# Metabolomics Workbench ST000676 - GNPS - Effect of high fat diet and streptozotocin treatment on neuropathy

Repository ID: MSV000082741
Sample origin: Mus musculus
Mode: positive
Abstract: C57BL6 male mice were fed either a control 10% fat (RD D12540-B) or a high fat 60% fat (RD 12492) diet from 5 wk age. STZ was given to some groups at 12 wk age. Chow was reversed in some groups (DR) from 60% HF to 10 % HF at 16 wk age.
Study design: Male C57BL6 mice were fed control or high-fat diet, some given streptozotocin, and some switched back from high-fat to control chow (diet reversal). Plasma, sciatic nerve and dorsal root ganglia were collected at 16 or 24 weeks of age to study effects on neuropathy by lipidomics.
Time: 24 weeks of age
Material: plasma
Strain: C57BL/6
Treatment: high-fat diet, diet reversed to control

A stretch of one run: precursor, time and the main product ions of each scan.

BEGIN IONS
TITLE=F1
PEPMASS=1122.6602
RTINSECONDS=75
507.253 1
520.339 3
542.324 3
544.344 4
566.326 8
567.320 4
568.344 6
590.327 9
591.323 4
1062.633 3
1063.694 3
1064.684 65
1085.667 1
1086.664 3
1087.680 7
1088.684 2
1109.659 12
1110.673 12
1111.678 14
1111.737 2
1112.676 2
1122.658 100
END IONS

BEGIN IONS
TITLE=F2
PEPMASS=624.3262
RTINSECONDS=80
104.107 4
461.204 23
483.249 34
503.189 22
542.322 100
564.247 9
564.303 14
566.318 2
624.324 88
END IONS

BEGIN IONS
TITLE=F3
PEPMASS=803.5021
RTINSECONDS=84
104.108 4
184.072 10
483.248 14
484.237 3
484.258 3
497.363 3
502.336 3
507.247 6
507.268 2
508.248 2
520.343 56
521.345 21
542.321 100
543.327 42
544.337 33
545.348 13
566.323 50
567.332 28
568.349 3
END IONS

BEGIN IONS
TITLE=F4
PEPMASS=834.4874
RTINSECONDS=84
483.255 15
507.258 9
518.318 10
533.287 7
542.327 38
543.320 23
544.344 12
546.358 7
558.281 9
558.307 25
559.289 11
566.303 13
566.321 19
567.333 9
567.355 9
582.281 22
582.305 33
583.286 29
584.294 7
606.305 9
731.379 8
834.485 100
END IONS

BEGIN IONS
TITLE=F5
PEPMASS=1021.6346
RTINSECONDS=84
496.340 8
520.340 100
544.340 12
1021.634 71
END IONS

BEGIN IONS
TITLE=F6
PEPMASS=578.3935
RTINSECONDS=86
104.106 2
184.072 11
502.330 7
520.341 100
578.395 14
END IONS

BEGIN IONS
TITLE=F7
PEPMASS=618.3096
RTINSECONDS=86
104.106 2
162.945 1
184.073 1
236.981 1
282.042 1
319.195 4
439.189 1
443.191 1
453.174 1
455.189 3
499.212 3
502.265 5
520.334 2
544.361 1
558.290 15
559.168 2
616.286 1
616.335 1
618.310 100
END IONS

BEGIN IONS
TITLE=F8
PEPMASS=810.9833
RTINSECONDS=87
104.104 4
104.114 2
184.072 2
483.243 4
518.319 5
526.240 2
526.318 2
534.302 8
535.304 5
542.311 7
542.324 3
543.323 3
551.313 6
558.296 12
559.311 2
560.284 3
560.307 2
568.346 7
582.276 3
583.297 6
584.298 6
810.986 100
END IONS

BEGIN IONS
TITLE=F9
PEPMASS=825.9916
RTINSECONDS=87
104.105 6
184.070 5
483.241 14
483.257 17
507.246 8
507.266 10
518.311 11
518.321 3
531.264 6
542.320 89
543.324 9
544.346 6
566.324 100
567.326 9
568.327 14
568.358 4
590.318 20
590.348 5
663.189 4
766.320 4
808.369 3
825.999 76
END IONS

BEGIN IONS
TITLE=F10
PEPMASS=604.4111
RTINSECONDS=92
184.072 13
528.347 5
546.358 100
604.408 19
END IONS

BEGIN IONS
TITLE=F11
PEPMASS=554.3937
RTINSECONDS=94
104.107 3
184.073 15
478.329 9
496.340 100
554.395 14
END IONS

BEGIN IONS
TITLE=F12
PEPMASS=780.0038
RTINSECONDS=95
104.104 3
184.071 6
459.248 14
460.249 6
478.330 3
486.257 2
496.339 58
497.337 4
509.257 3
509.277 3
518.319 100
519.327 16
520.335 6
544.322 3
544.344 3
545.346 5
546.357 31
547.357 3
568.338 41
569.347 4
780.000 30
END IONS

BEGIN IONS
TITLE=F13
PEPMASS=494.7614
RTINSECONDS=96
104.105 23
125.000 5
184.075 100
229.000 34
435.161 9
473.267 10
476.290 29
477.216 87
477.256 19
478.338 10
END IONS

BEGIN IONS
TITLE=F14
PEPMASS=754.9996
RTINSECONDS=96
104.106 3
184.073 5
459.248 16
478.331 5
496.340 72
497.338 3
518.324 100
519.326 5
754.998 17
END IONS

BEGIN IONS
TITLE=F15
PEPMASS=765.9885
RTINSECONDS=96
459.247 23
518.323 100
519.330 7
765.991 25
END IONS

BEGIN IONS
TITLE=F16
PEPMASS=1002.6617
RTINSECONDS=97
496.339 21
518.322 12
991.674 99
992.678 14
1002.663 100
END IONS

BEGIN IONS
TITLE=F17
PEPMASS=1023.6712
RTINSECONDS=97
478.326 1
496.340 21
497.342 1
502.350 1
510.358 1
518.326 1
522.359 1
528.366 1
534.295 1
536.300 1
570.359 1
763.001 1
775.985 1
991.662 1
991.698 1
1013.660 1
1017.674 1
1017.717 1
1020.388 1
1023.662 100
END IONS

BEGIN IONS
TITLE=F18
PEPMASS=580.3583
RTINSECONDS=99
184.073 33
504.344 5
522.357 100
580.362 50
END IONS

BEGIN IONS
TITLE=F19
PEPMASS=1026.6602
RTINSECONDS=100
459.249 5
496.341 4
518.321 43
519.320 2
522.359 3
544.337 12
1013.657 75
1014.664 10
1017.696 2
1026.659 100
END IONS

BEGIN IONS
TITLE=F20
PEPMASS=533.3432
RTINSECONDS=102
184.073 2
339.290 1
485.264 3
504.345 1
522.357 10
533.347 100
END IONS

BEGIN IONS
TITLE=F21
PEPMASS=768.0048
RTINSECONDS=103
104.106 4
184.073 8
459.250 16
478.332 5
485.262 8
496.341 76
497.335 3
504.345 3
518.323 100
519.326 7
522.358 39
544.340 46
545.343 2
768.003 37
END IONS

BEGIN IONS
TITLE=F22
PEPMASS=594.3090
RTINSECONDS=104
104.107 21
146.981 6
162.946 8
184.072 100
389.307 6
411.288 6
419.186 15
431.187 18
475.214 14
478.260 31
496.347 5
522.357 8
534.288 45
535.279 75
END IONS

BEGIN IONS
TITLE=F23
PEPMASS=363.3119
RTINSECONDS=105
89.061 16
107.078 12
133.087 25
149.019 4
177.115 12
195.118 53
195.128 40
214.049 6
249.067 14
258.028 35
281.177 87
284.027 5
299.182 10
302.019 15
303.165 25
305.223 10
328.242 5
328.259 8
346.002 13
346.019 100
346.039 16
346.251 16
END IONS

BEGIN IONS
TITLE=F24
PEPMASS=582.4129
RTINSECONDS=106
104.106 2
184.074 7
185.076 3
506.353 4
523.360 16
524.363 100
552.323 9
582.412 20
END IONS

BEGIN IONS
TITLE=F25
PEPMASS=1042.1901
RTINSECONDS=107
184.071 1
485.263 1
496.343 3
518.317 1
518.336 1
519.343 1
520.335 2
521.338 1
522.359 9
523.364 4
524.363 1
544.339 6
545.341 3
546.342 1
1017.697 11
1017.758 1
1018.700 13
1019.683 1
1038.850 1
1039.679 12
1040.676 12
1042.185 100
END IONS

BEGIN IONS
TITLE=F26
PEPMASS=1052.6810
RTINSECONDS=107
459.262 1
485.264 3
518.326 8
522.349 3
522.373 2
523.365 4
531.392 1
536.377 1
544.339 32
545.348 2
560.310 2
1039.676 43
1040.658 1
1040.683 4
1040.731 1
1043.722 5
1052.688 100
END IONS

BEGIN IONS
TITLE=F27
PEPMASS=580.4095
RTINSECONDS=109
104.108 3
184.073 12
504.347 9
522.357 100
580.410 15
END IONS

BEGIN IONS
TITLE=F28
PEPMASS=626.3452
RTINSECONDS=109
104.107 4
463.220 30
485.262 37
544.339 100
566.321 13
568.343 2
626.342 89
END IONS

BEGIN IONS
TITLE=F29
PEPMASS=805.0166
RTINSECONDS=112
485.264 15
544.337 100
545.342 6
805.014 28
END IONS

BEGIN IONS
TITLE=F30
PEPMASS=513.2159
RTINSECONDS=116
184.071 6
185.075 2
186.078 4
457.153 100
495.351 3
513.215 47
END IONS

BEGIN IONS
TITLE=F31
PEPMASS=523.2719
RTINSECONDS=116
59.062 5
86.097 3
104.107 22
105.110 5
124.999 5
184.073 100
185.076 30
340.294 5
505.352 59
521.705 3
523.269 21
END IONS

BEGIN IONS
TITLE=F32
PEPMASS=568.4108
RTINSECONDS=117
104.107 3
184.073 12
492.345 7
510.358 100
568.412 15
END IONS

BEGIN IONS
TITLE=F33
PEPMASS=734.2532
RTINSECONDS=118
532.339 2
616.181 100
674.233 20
734.255 13
END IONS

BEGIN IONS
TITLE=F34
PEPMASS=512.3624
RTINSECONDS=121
86.097 1
104.107 4
105.110 1
125.000 1
184.073 13
185.076 6
186.078 5
329.298 1
494.351 11
510.735 1
512.363 100
END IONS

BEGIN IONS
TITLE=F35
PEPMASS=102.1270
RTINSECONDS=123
58.069 3
60.046 100
60.082 19
102.127 66
END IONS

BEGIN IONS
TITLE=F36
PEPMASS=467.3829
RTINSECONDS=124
59.062 23
189.029 1
404.342 8
404.393 2
414.336 2
432.343 2
432.362 3
450.219 7
450.350 4
450.384 2
467.385 100
END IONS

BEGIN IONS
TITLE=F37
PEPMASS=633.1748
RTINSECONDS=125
101.105 5
102.125 51
103.086 16
103.130 7
119.082 7
184.072 4
397.217 2
411.177 3
473.256 3
498.158 14
498.182 2
531.272 8
531.290 8
532.287 3
532.341 9
555.152 5
556.159 3
560.142 2
571.183 19
571.300 4
615.185 9
616.178 100
END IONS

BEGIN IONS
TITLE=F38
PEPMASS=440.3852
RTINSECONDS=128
89.060 6
90.063 2
133.086 8
134.088 4
135.090 4
177.117 1
178.118 2
179.114 2
195.127 1
196.131 1
239.151 19
240.152 30
241.154 25
387.326 1
397.291 1
405.329 1
422.335 1
422.368 1
423.361 37
440.382 100
END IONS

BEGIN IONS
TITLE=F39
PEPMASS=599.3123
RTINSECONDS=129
69.045 8
111.091 3
119.085 10
133.066 2
163.111 2
184.071 3
219.175 10
263.124 6
307.108 1
307.122 1
321.237 2
397.201 6
411.187 3
470.227 7
526.299 2
531.273 63
582.258 1
582.357 1
599.309 100
END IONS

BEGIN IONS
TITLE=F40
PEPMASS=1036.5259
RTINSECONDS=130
119.085 3
397.203 6
411.183 3
531.276 100
547.271 4
548.302 54
1036.516 47
END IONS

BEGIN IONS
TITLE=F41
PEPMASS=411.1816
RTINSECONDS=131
73.027 3
89.062 10
127.037 4
133.064 100
133.088 4
171.081 3
177.108 13
205.088 5
215.106 7
221.129 14
243.096 9
252.158 6
277.104 13
296.171 4
296.187 26
304.693 28
304.712 6
351.198 2
351.217 9
351.240 11
367.231 2
394.277 14
END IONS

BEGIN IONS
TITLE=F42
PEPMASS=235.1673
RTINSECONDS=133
57.073 5
107.051 1
123.044 3
156.071 2
179.104 16
205.100 4
218.113 2
219.116 1
220.124 13
235.169 100
END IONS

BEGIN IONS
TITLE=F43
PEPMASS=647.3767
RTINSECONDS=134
116.143 3
117.101 17
184.072 5
443.338 2
482.202 2
484.358 4
487.301 2
503.250 3
531.122 4
531.256 2
546.341 9
546.362 8
553.259 92
562.310 2
562.335 5
587.205 4
588.216 2
591.127 2
647.375 100
END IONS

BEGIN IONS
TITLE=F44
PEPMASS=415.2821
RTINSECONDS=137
119.085 18
295.195 100
296.195 3
313.199 4
355.218 24
415.282 62
END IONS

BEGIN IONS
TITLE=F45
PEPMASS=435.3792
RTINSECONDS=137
59.062 26
59.083 1
83.045 1
102.127 1
117.009 3
121.096 1
147.021 4
159.025 1
183.039 6
184.079 1
229.002 14
255.115 2
302.034 1
346.022 3
353.163 2
353.206 2
377.187 11
417.338 3
418.225 3
435.383 100
END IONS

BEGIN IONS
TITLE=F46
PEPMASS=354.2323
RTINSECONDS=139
102.093 2
295.195 100
313.229 6
319.279 4
336.217 4
END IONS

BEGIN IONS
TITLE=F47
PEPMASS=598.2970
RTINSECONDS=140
104.106 4
184.069 1
184.076 3
301.199 3
320.254 1
371.226 1
393.088 1
447.234 1
459.226 3
507.391 2
510.352 2
524.368 6
524.386 2
525.378 17
546.341 7
546.364 2
557.447 3
562.307 1
562.325 2
581.222 2
581.234 2
598.300 100
END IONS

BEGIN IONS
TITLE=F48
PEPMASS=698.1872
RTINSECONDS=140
515.348 2
515.369 6
521.141 10
546.353 2
569.805 2
594.172 15
636.131 3
638.157 100
639.367 8
656.178 9
698.183 64
END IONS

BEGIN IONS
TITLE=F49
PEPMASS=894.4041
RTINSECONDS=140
487.276 1
521.145 4
546.357 7
547.344 1
547.357 3
562.329 4
594.167 4
594.193 1
616.181 22
638.159 43
656.178 8
835.451 1
835.478 2
876.515 3
894.395 100
END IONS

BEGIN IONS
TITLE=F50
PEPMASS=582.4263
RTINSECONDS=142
104.107 3
184.073 11
506.364 9
524.374 100
582.428 14
END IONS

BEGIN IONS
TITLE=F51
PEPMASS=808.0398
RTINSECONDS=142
487.282 17
546.356 100
547.354 5
808.039 29
END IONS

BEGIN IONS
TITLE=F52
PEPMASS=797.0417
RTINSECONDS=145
184.072 3
487.281 14
506.364 4
524.374 70
525.376 3
546.356 100
547.359 4
797.044 19
END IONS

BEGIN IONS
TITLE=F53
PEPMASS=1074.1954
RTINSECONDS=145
104.106 1
184.073 1
506.365 1
524.375 4
525.381 1
546.360 2
547.359 1
550.392 2
551.392 1
1069.720 1
1070.753 1
1074.202 100
END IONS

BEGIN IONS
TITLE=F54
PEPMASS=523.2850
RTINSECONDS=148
59.062 14
86.097 3
104.107 17
105.109 3
184.072 100
185.076 22
235.147 3
258.104 3
327.205 4
341.306 6
403.220 6
460.222 4
463.225 5
501.297 4
505.349 35
506.363 68
END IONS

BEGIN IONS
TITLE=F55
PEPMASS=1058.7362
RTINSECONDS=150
104.105 1
524.374 12
525.380 2
546.354 16
547.356 3
851.469 1
1046.722 1
1047.743 53
1048.731 3
1048.766 3
1058.725 100
END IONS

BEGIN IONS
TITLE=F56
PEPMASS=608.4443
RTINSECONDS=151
184.073 10
532.382 5
550.391 100
END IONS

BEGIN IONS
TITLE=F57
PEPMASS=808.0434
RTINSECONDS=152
104.106 4
184.073 6
487.280 19
513.284 2
526.283 6
546.354 100
547.364 4
562.336 2
572.363 6
572.381 6
573.363 2
625.441 3
637.307 4
707.457 4
747.472 5
748.311 5
748.405 5
748.448 6
749.441 6
749.526 4
791.397 2
808.032 53
END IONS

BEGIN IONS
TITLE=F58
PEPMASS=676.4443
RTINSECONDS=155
184.072 12
557.167 2
616.180 100
END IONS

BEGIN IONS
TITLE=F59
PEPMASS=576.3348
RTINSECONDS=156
119.085 24
133.066 7
149.022 4
150.028 2
184.070 13
263.129 8
279.153 3
280.158 3
281.165 4
307.112 2
397.203 12
411.181 7
517.305 3
531.278 100
558.385 2
576.336 96
END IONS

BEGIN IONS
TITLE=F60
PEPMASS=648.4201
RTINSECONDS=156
104.106 1
184.074 16
230.156 1
310.116 1
529.248 1
531.275 1
581.236 2
588.344 4
588.370 1
610.323 1
610.346 1
619.159 1
637.312 3
640.300 1
643.300 1
643.321 1
648.427 100
END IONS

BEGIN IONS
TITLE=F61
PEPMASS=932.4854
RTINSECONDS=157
279.160 2
581.247 9
637.309 100
654.337 48
932.488 13
END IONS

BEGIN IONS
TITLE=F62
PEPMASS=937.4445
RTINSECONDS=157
301.141 41
583.390 2
637.306 3
659.291 96
937.446 100
END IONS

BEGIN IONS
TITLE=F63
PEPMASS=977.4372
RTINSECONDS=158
659.288 93
660.294 10
977.442 100
END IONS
